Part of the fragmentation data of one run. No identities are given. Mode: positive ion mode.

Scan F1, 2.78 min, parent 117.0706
**Vs (above 50% of base peak)** 117.0721
**S (15-50%)** 115.0537	91.0548
**M (4-15%)** 113.9658	76.9314

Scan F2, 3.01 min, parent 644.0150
**Vs (above 50% of base peak)** 644.0154
**M (4-15%)** 641.1737	641.0130	640.8366	622.0075	616.4449	602.0206	588.5617	580.5205	492.9130	469.4635	386.8799	372.8368	348.7843	345.8616	239.9907	83.0525	82.0361

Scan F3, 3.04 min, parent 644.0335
**Vs (above 50% of base peak)** 641.2978	566.9741
**S (15-50%)** 641.0098	578.9359	520.9203	510.8650	468.9779	460.4125	438.8964	432.9799	428.3850	424.1371	357.8905	338.9914	312.8913	288.0202	264.8267	207.9533

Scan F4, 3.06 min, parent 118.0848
**Vs (above 50% of base peak)** 118.0868
**M (4-15%)** 115.0545

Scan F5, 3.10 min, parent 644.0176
**Vs (above 50% of base peak)** 644.0092
**S (15-50%)** 641.5158
**M (4-15%)** 596.9960	538.9919	537.9949	535.5800	530.7585	526.3134	436.2884	385.8674	384.8749	335.0109	323.9788	302.9020	268.1823	211.0163	121.0291	115.0591

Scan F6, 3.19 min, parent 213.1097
**Vs (above 50% of base peak)** 213.1108
**S (15-50%)** 123.0798
**M (4-15%)** 194.1051	190.9624	188.9269	180.0803	179.0566	176.9376	167.0209	166.0092	151.1133	149.0123	143.9970	131.9290	125.9853	97.9679	97.0967

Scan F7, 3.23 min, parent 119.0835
**Vs (above 50% of base peak)** 117.0045	78.9862

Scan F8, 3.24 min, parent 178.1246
**Vs (above 50% of base peak)** 154.9900	131.0018
**S (15-50%)** 172.9794	170.9561	155.0866	152.9484	128.9526	127.8623	119.0496	117.9986	114.9727

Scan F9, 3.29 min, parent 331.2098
**Vs (above 50% of base peak)** 331.2103
**M (4-15%)** 329.2285	322.3497	289.0033	282.0641	255.2187	228.9081	217.1490	195.0659	188.1218	158.9263	131.1158	79.0990
**W (below 4%)** 247.7913	117.0674

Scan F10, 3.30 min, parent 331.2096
**Vs (above 50% of base peak)** 331.2112
**S (15-50%)** 329.1931
**M (4-15%)** 329.3226	308.9539	296.1968	275.1074	149.0663	77.0063
**W (below 4%)** 309.0909	308.8240	281.0626	269.0867	222.1254	219.1937	198.9139	184.9953	180.9869	115.9560

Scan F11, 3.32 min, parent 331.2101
**Vs (above 50% of base peak)** 331.2112
**M (4-15%)** 329.1962
**W (below 4%)** 319.0953	315.0010	314.2123	308.0737	295.1450	291.9885	280.9921	221.0466	214.9973	214.9212	206.1389	197.9362	180.8764	178.1274	164.9996	149.1340

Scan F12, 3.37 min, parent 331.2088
**Vs (above 50% of base peak)** 331.2112
**M (4-15%)** 329.1959	312.2172	303.8568	292.8513	284.0630	280.0789	228.9073	213.0011	149.0575
**W (below 4%)** 295.0169	293.3430	261.1024	244.9576	227.2009	191.1057	95.0508

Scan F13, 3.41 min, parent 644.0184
**Vs (above 50% of base peak)** 644.0143
**M (4-15%)** 641.5194	602.0167	580.0145	564.4646	561.3102	560.7034	558.9310	550.3827	526.6633	509.2718	472.9539	453.3600	265.8933	245.9319	169.1036	165.1005	143.0718

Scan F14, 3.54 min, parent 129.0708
**Vs (above 50% of base peak)** 129.0695
**M (4-15%)** 127.0523	78.9955

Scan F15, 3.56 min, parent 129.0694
**Vs (above 50% of base peak)** 129.0710
**M (4-15%)** 84.0833

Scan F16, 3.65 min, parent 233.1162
**Vs (above 50% of base peak)** 233.1143
**S (15-50%)** 214.9220
**M (4-15%)** 226.9342	210.8486	202.1080	176.9437	134.9418	115.0342	113.0264	95.0822

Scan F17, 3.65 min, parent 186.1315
**Vs (above 50% of base peak)** 163.1162
**S (15-50%)** 186.1277	181.1271	157.1024	127.0953
**M (4-15%)** 169.0181	163.0066	153.0278	145.9365	144.9935	131.0009	128.0632	126.9675	118.9703	118.0731	116.0720	112.0193	93.0382

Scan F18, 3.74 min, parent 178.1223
**Vs (above 50% of base peak)** 178.1244
**M (4-15%)** 175.1826	172.8893	168.9014	150.1725	149.9710	149.0158	146.9555	143.0875	142.9680	124.9420	120.0532	119.0443	113.9669	97.9931	91.0521

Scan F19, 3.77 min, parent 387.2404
**Vs (above 50% of base peak)** 385.2275	382.9332	375.9099	369.2730	365.4509	363.0555	356.9006	326.9600	296.8116	274.1393	265.0135	247.0666	231.2537	216.8697	215.0059	210.8713	147.9966
**S (15-50%)** 217.1986

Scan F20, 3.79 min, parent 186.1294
**Vs (above 50% of base peak)** 163.1154
**S (15-50%)** 181.1276
**M (4-15%)** 164.0464	161.9733	151.9704	146.0225	145.0580	142.9701	127.0963	121.0674	116.9770	115.9663	102.9729	99.0605	98.9884	84.9613	83.0869	75.0297

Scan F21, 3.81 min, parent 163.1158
**Vs (above 50% of base peak)** 149.0667	139.9895	128.0560
**S (15-50%)** 163.1166	160.0684	152.0665	149.0141	140.0581	138.0619	137.0554	135.0822	119.0471	117.0673	107.0174	98.9610	76.9995

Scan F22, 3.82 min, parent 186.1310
**Vs (above 50% of base peak)** 163.1141
**S (15-50%)** 181.1290	145.1029	127.0947
**M (4-15%)** 186.1335	181.0051	162.9986	162.0076	145.9279	137.9565	119.9494	118.9693	117.0679	111.0839	97.0451	93.0348	93.0204	79.0229

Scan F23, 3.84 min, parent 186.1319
**Vs (above 50% of base peak)** 181.1254	163.1162
**S (15-50%)** 186.1340
**M (4-15%)** 183.0249	181.0995	181.0117	176.9995	162.0083	146.9591	145.1017	121.0682	117.9777	117.0750	100.0621	98.9841	95.0332	77.0056	75.0272

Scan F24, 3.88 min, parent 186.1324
**Vs (above 50% of base peak)** 186.1325	181.1268	163.1161
**S (15-50%)** 164.1184	145.1044	127.0970
**M (4-15%)** 182.1274	180.9161	180.0181	161.9725	155.9721	153.9617	143.9956	132.0932	125.0950	96.9966	89.0401	75.0265

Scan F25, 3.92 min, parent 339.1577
**Vs (above 50% of base peak)** 339.1591
**S (15-50%)** 241.9816
**M (4-15%)** 337.2604	337.1971	337.1148	335.1167	291.2084	288.9527	286.9653	222.9062	220.0893	199.0656	161.0546	145.1062	136.9198	132.9342	111.0825	84.9601

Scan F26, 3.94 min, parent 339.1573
**Vs (above 50% of base peak)** 339.1551
**M (4-15%)** 337.0271	323.2132	321.2135	318.8693	304.0077	279.0457	265.0649	260.9706	255.0974	232.9418	190.9618	189.0054	175.0724	163.1504	152.0039	131.0042	121.0666

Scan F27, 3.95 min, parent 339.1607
**Vs (above 50% of base peak)** 339.1573
**M (4-15%)** 337.1110	332.8909	317.0305	315.0465	297.8588	297.0607	289.9478	255.1009	227.9969	220.0749	196.1199	153.1675	151.0963	121.9987	117.0669	115.0731	91.0540

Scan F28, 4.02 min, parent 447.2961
**Vs (above 50% of base peak)** 447.2947
**M (4-15%)** 441.7415	409.7787	404.8366	397.4552	376.8659	372.0011	365.1655	359.2437	348.8678	335.8461	332.9957	318.0017	309.2184	279.0623	250.1243	210.9376	86.0975

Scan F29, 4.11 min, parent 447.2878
**Vs (above 50% of base peak)** 447.2910
**S (15-50%)** 445.2918
**M (4-15%)** 424.1156	418.2716	411.4848	386.8912	356.9822	344.0180	306.6978	293.8898	210.8865	208.0850	204.1014	179.0682	161.9878	136.9179	124.9553	79.0227

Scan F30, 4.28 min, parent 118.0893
**Vs (above 50% of base peak)** 118.0856
**M (4-15%)** 115.0548	91.0111

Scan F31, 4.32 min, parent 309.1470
**Vs (above 50% of base peak)** 309.1461
**M (4-15%)** 290.8445	287.9194	287.0100	280.9321	267.0394	260.2044	229.0393	210.1506	206.9310	202.0768	197.0700	193.1270	193.0994	163.0259	151.0979	123.0807

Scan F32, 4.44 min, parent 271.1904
**Vs (above 50% of base peak)** 271.1886
**M (4-15%)** 266.9190	243.0488	235.0939	230.1222	212.9736	211.9506	204.8434	192.1347	153.0910	150.9789	129.0728	81.0742
**W (below 4%)** 211.1483	93.0694

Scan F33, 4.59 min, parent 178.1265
**Vs (above 50% of base peak)** 178.1239
**M (4-15%)** 163.9990	161.0757	158.9797	157.1013	149.9347	143.1120	138.9798	132.0075	127.9723	119.0511	91.0568

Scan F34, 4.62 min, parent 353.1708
**Vs (above 50% of base peak)** 353.1716
**M (4-15%)** 351.2011	342.1047	336.0451	335.2870	329.0169	305.1982	303.1773	302.2203	299.9225	289.1115	280.9936	280.8529	257.1950	207.1033	203.1629	138.9896	105.0358

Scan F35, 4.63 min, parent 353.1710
**Vs (above 50% of base peak)** 353.1740
**M (4-15%)** 351.2088	351.0675	331.0988	305.1539	300.9887	282.1717	277.1572	251.9327	247.9242	173.1392
**W (below 4%)** 316.1061	301.1460	263.9333	215.8674	190.9719	163.0684	86.0956

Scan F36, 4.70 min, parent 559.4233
**Vs (above 50% of base peak)** 541.3875	507.2725	233.1821	175.1338	117.0878
**S (15-50%)** 543.3871	542.3916	518.9661	517.1726	514.8568	384.9493	358.0157	340.1414	233.1401	226.1312	117.0671	115.9593	115.0728

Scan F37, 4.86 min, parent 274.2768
**Vs (above 50% of base peak)** 274.2747
**M (4-15%)** 258.1756	257.1413	256.2721	250.9321	249.1334	242.1570	241.2981	221.9228	178.0759	151.0384	129.0658
**W (below 4%)** 192.9433

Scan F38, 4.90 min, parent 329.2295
**Vs (above 50% of base peak)** 329.2310
**S (15-50%)** 98.9877
**M (4-15%)** 327.2166	311.3849	308.0015	292.2700	282.9445	281.1148	268.9341	267.1027	265.9917	255.0030	243.9357	239.1624	233.0910	232.0589	228.0816	223.9254

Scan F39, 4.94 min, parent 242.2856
**Vs (above 50% of base peak)** 242.2867
**M (4-15%)** 237.0734	202.8102	197.0149	177.0329	169.1219	120.9848

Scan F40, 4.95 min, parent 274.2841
**Vs (above 50% of base peak)** 257.2658	256.2704	245.1488	241.0940	229.1053	159.1222	133.0634	80.9444

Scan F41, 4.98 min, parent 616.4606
**Vs (above 50% of base peak)** 540.0027	477.9933	349.9593	290.9260	285.9521	267.9456	266.9269	250.9178	247.9319	246.9179	245.9409	241.9462	233.1729	185.9428
**S (15-50%)** 440.2278	213.9213	180.9756	166.9580

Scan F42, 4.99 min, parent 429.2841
**Vs (above 50% of base peak)** 429.2852
**M (4-15%)** 427.1882	407.1328	385.0003	379.8385	345.2272	327.6543	323.9611	319.1899	292.0231	278.8945	276.9135	227.0369	219.1502	205.0973	196.9410	175.0325	157.0286

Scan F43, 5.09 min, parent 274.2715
**Vs (above 50% of base peak)** 274.2743
**M (4-15%)** 256.2695	255.1068	248.8883	243.0922	228.0915	228.0390	211.0009	209.0473	208.0545	199.0303	197.0910	194.9408	172.0910	154.9269	147.0196	106.0839	99.9862

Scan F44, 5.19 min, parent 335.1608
**Vs (above 50% of base peak)** 335.1646
**M (4-15%)** 333.1946	333.1509	295.0887	292.9226	291.1279	246.1413	232.1076	220.1762	196.0882	166.9857	150.0839	124.9917	109.1026

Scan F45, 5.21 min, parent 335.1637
**Vs (above 50% of base peak)** 335.1631
**M (4-15%)** 333.2328	313.0681	309.8912	308.8947	306.8956	293.8638	269.1029	261.1014	169.0882	151.0978	147.1177	141.0715	133.0920	116.0578	86.0960	84.0097
**W (below 4%)** 254.0538

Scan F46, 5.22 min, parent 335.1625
**Vs (above 50% of base peak)** 335.1605
**M (4-15%)** 321.0513	319.2840	317.1649	311.0239	308.9614	297.0350	296.0566	292.8920	269.9510	255.2108	218.9646	184.0867	151.0815	96.0840
**W (below 4%)** 298.2001	251.8790	206.1053

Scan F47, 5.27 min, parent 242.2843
**Vs (above 50% of base peak)** 242.2858
**M (4-15%)** 226.8969	142.1223	141.0662	134.0722	105.0338	85.1026	85.0299

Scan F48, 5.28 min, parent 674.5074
**Vs (above 50% of base peak)** 674.4975	658.4878	175.1336
**S (15-50%)** 601.5422	592.9709	582.0047	557.7920	474.1131	411.0634	349.2642	339.2204	312.3401	251.1843	249.0251	197.1870	181.0885	177.9501	163.0162

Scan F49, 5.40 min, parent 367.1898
**Vs (above 50% of base peak)** 367.1918
**S (15-50%)** 365.1877
**M (4-15%)** 365.2278	365.1236	349.2126	327.2015	317.9438	306.8506	299.0794	258.1314	232.9207	222.8929	184.8970	159.0860	145.1060	99.0841
**W (below 4%)** 307.1421	307.0645

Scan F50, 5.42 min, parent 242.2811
**Vs (above 50% of base peak)** 85.1030
**S (15-50%)** 224.1015	200.9316	140.1444	109.9582	90.0634	85.0273

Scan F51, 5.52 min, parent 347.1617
**Vs (above 50% of base peak)** 347.1584
**M (4-15%)** 345.0831	327.3055	327.0445	325.2973	314.9246	289.8951	286.9276	267.9759	249.0714	219.1057	213.1345	192.1978	131.0867	131.0752	104.0697	100.9936	86.0561

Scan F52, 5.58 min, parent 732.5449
**Vs (above 50% of base peak)** 732.5538
**S (15-50%)** 716.5181	707.0358	702.4412	380.2054	369.2547	335.1932	291.2111	213.1091	175.1357	149.0800	117.0925
**M (4-15%)** 502.0472	464.8565	464.0296	332.8123	284.8830	117.0737

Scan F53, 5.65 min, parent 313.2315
**Vs (above 50% of base peak)** 313.2345
**M (4-15%)** 295.2241	283.1954	279.2233	269.0451	236.1557	231.2122	203.0792	199.1065	187.1122	185.1289	183.1287	176.9400	156.1016	137.1298

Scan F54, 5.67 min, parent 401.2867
**Vs (above 50% of base peak)** 401.2901
**S (15-50%)** 399.2712
**M (4-15%)** 398.9154	378.9964	368.0056	367.0046	365.9988	355.9601	338.2715	314.8163	272.8640	242.1452	218.0494	192.9805	178.9951	133.9715	119.0380	95.0863

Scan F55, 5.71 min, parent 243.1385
**Vs (above 50% of base peak)** 243.1379
**S (15-50%)** 234.8534	201.9364	190.9904	175.0983	150.9738
**M (4-15%)** 241.1619	191.0170	168.9925	138.9836

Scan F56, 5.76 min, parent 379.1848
**Vs (above 50% of base peak)** 379.1877
**M (4-15%)** 359.1738	342.1573	330.1691	297.0780	277.0390	236.9887	219.1156	200.9733	145.0362	123.1164
**W (below 4%)** 370.9164	273.2411

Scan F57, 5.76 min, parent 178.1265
**Vs (above 50% of base peak)** 178.1229
**M (4-15%)** 153.9375	135.9279	124.0803	119.0479	91.0563

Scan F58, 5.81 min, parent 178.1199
**Vs (above 50% of base peak)** 143.0290	136.9283	121.1030	119.0548	105.0721
**S (15-50%)** 119.0270

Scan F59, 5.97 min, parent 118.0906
**Vs (above 50% of base peak)** 118.0871
**M (4-15%)** 76.9287

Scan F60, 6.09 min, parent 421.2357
**Vs (above 50% of base peak)** 421.2315
**M (4-15%)** 419.0866	407.8407	374.9597	363.2213	341.1950	321.1438	321.1182	313.2083	268.8223	221.0645	108.0443
**W (below 4%)** 397.9985	391.0927	361.1476	339.2062	209.0991	120.9643

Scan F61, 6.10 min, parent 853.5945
**Vs (above 50% of base peak)** 853.5844
**S (15-50%)** 849.6357
**M (4-15%)** 831.0051	794.8339	690.6059	655.3569	654.3069	643.3832	633.3876	603.4990	515.3639	407.3217	387.2444	333.0389	308.1747	297.2052	234.9122	213.0240

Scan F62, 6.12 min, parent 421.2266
**Vs (above 50% of base peak)** 146.9820
**S (15-50%)** 385.0492	381.1906	364.8092	360.2517	359.2838	321.1335	288.9266	258.0887	227.2001	223.0635	221.0547	195.0217

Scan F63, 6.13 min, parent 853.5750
**Vs (above 50% of base peak)** 842.8431	765.9826	443.4140	358.8874	350.2574	345.0981	345.0189	334.8394	330.7965	303.1556	263.1487	247.0044	237.2224	204.0900	163.0587	143.0868	121.1024	117.0922

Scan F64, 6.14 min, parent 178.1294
**Vs (above 50% of base peak)** 160.1166	149.9520	134.0067	121.0986	119.0510
**S (15-50%)** 124.0890	91.0534

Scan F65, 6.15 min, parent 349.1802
**Vs (above 50% of base peak)** 349.1783
**M (4-15%)** 347.1617	333.2046	332.2056	305.0526	289.1408	279.8661	278.8751	231.2169	227.1938	219.1687	216.0617	200.0746	177.1274	151.1578
**W (below 4%)** 285.2243	175.0477

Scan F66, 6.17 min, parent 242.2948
**Vs (above 50% of base peak)** 172.9506	142.1639	106.9630

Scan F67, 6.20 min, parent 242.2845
**Vs (above 50% of base peak)** 242.2885
**M (4-15%)** 227.9412	223.1329	199.0963	183.1786	132.0558	111.1155	99.1163	85.1015
**W (below 4%)** 95.0832

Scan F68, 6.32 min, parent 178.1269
**Vs (above 50% of base peak)** 178.1236
**M (4-15%)** 119.0548	114.9443	92.0590

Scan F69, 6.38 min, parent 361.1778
**Vs (above 50% of base peak)** 361.1776
**M (4-15%)** 359.2298	339.0757	336.9536	330.8524	319.8515	318.2765	299.3456	265.0867	258.9718	226.9432	154.9837	147.0492	133.9721	87.0796	80.0526

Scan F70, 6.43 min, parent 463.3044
**Vs (above 50% of base peak)** 463.3015
**M (4-15%)** 424.9835	400.4211	391.9661	391.2350	372.9068	348.9493	342.9908	322.3116	249.7839	233.1916	224.0426	196.9818	152.0759	142.0608	128.9516	81.0276

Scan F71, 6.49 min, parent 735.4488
**Vs (above 50% of base peak)** 735.4510
**M (4-15%)** 733.4960	733.3999	732.3124	692.0182	689.9818	645.0689	590.5212	507.1670	500.3210	445.8022	243.2881	120.0655	117.0910	87.0459
**W (below 4%)** 532.3406	409.0080	164.9314

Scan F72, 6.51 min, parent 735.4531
**Vs (above 50% of base peak)** 735.4505
**S (15-50%)** 184.0780
**M (4-15%)** 724.8982	698.9839	689.4603	573.2853	469.9218	459.2993	440.3319	437.1952	423.9645	420.1387	405.2085	403.3121	379.7783	340.8876	117.0943	81.0340

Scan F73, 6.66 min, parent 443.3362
**Vs (above 50% of base peak)** 443.3334
**M (4-15%)** 436.3147	426.8304	424.3581	405.0953	393.1857	387.1377	383.0121	381.3136	305.8966	281.2643	277.1398	276.9248	266.8611	207.0656	188.0945	117.0961	89.0610

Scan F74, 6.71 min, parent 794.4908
**Vs (above 50% of base peak)** 794.4985
**S (15-50%)** 748.4935	747.5229	653.0274	647.8345	509.0087	474.8527	371.2619	321.2724	208.8869
**M (4-15%)** 748.7365	711.9282	460.1985	355.2460	300.3073	226.9503	226.1192	126.0532

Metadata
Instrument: maXis
Study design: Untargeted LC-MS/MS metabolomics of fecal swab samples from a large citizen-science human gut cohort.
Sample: run type: blank
Title: AmericanGut3K dataset
Repository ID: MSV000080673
